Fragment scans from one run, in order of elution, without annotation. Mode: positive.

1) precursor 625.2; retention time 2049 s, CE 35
s above 40% of base peak: [463.0]
m 10-40%: [317.2, 464.1]
w below 10%: [318.2, 479.0]

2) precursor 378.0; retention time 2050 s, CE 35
s above 40% of base peak: [310.0]
m 10-40%: [309.2, 311.0]
w below 10%: [308.0]

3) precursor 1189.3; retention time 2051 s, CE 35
s above 40% of base peak: [460.8, 594.8, 938.1, 954.7, 1013.1, 1102.3, 1153.2, 1171.6]
m 10-40%: [451.4, 528.3, 740.4, 799.4, 883.0, 885.7, 939.5, 957.6, 1101.4, 1150.6]

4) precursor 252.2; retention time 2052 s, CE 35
s above 40% of base peak: [207.1]
w below 10%: [115.1, 173.0, 174.0, 175.0, 197.2, 208.1, 210.0, 211.0, 230.3, 234.1]

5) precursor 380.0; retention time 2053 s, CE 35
s above 40% of base peak: [310.9, 311.9]
m 10-40%: [310.0, 312.9]

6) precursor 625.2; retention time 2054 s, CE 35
s above 40% of base peak: [463.0]
m 10-40%: [317.1, 464.0]
w below 10%: [318.2, 479.0]

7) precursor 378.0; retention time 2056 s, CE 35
s above 40% of base peak: [310.0]
m 10-40%: [309.2, 310.9]
w below 10%: [308.0]

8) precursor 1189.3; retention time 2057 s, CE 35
s above 40% of base peak: [577.0, 642.2, 1041.0, 1043.1, 1082.8, 1101.3, 1143.6, 1172.1]
m 10-40%: [594.9, 617.1, 696.7, 703.1, 1023.4, 1056.4, 1057.3, 1065.1, 1066.6, 1106.3]

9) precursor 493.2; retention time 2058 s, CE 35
s above 40% of base peak: [317.0, 451.3, 474.3, 475.0, 477.3]
m 10-40%: [207.0, 225.0, 299.1, 348.2, 410.6, 456.5, 457.3]
w below 10%: [190.0, 329.2, 332.2, 379.2, 388.3, 401.3]

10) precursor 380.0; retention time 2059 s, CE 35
s above 40% of base peak: [311.0, 312.0]
m 10-40%: [309.9, 313.0]

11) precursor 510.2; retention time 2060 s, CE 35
s above 40% of base peak: [316.9, 474.9, 492.8]
w below 10%: [299.3]

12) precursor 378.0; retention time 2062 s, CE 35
s above 40% of base peak: [309.9]
m 10-40%: [309.1, 310.9]
w below 10%: [307.9]

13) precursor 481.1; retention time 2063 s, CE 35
s above 40% of base peak: [319.1]
w below 10%: [320.0, 440.0]

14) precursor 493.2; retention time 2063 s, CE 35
s above 40% of base peak: [316.9, 474.9]
m 10-40%: [225.0, 299.3, 331.1, 401.0, 410.6, 451.4, 457.1, 473.3]
w below 10%: [207.1, 257.1, 329.2, 372.8, 437.3, 471.5, 476.1, 477.2]

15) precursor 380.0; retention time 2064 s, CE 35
s above 40% of base peak: [311.0, 311.9]
m 10-40%: [310.0, 312.9]

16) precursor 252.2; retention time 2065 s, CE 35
s above 40% of base peak: [207.1]
w below 10%: [174.1, 175.1, 208.1, 211.0, 235.1]

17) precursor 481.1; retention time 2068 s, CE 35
s above 40% of base peak: [319.1]
w below 10%: [320.2, 440.0]

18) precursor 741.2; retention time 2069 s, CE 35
s above 40% of base peak: [287.1, 433.0, 594.9]
m 10-40%: [579.0]
w below 10%: [329.1, 397.1, 415.1, 449.2, 577.1, 595.8]

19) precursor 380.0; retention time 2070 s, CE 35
s above 40% of base peak: [311.9]
m 10-40%: [309.9, 310.9, 313.0]

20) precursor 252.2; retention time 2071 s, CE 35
s above 40% of base peak: [207.0]
w below 10%: [115.1, 173.1, 174.2, 175.1, 195.2, 208.1, 211.1, 231.0, 235.1]

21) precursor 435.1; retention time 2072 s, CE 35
s above 40% of base peak: [303.1]
w below 10%: [304.1, 371.3, 389.2]

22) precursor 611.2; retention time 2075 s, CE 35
s above 40% of base peak: [287.1, 397.2, 448.2, 449.1]
m 10-40%: [365.3, 368.3, 398.2, 436.1, 577.4]
w below 10%: [195.2, 236.2, 287.9, 366.4, 399.2, 437.2, 450.2, 578.3, 592.1]

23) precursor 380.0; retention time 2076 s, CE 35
s above 40% of base peak: [311.0, 311.9]
m 10-40%: [310.0, 313.0]

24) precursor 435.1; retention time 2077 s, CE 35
s above 40% of base peak: [303.1]
w below 10%: [287.1, 304.1]

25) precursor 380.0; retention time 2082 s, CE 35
s above 40% of base peak: [311.9]
m 10-40%: [310.0, 310.9, 313.0]

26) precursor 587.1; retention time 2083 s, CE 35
s above 40% of base peak: [441.1]
m 10-40%: [442.2]
w below 10%: [455.1, 511.8]

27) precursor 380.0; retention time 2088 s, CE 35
s above 40% of base peak: [310.9, 311.9]
m 10-40%: [309.9, 312.9]

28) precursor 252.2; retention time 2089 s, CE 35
s above 40% of base peak: [207.1]
w below 10%: [115.0, 173.0, 174.1, 175.1, 195.0, 208.2, 211.0, 232.1, 233.1, 235.1]

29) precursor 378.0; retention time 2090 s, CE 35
s above 40% of base peak: [310.0]
m 10-40%: [309.2, 310.9]
w below 10%: [308.1]

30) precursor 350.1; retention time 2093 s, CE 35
s above 40% of base peak: [127.0, 231.0, 332.0]
m 10-40%: [102.1, 105.0, 145.0, 213.0, 249.1, 303.2, 333.0]
w below 10%: [109.1, 159.0, 177.0, 232.1, 264.0, 288.2, 314.1, 315.2]

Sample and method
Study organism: Lotus japonicus
Acquired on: LTQ-FT (Thermo Fisher Scientific)
This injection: tissue: flower; ecotype: MG-20; organism: Lotus japonicus
Data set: Metabolic profiling of flavonoids in Lotus japonicus
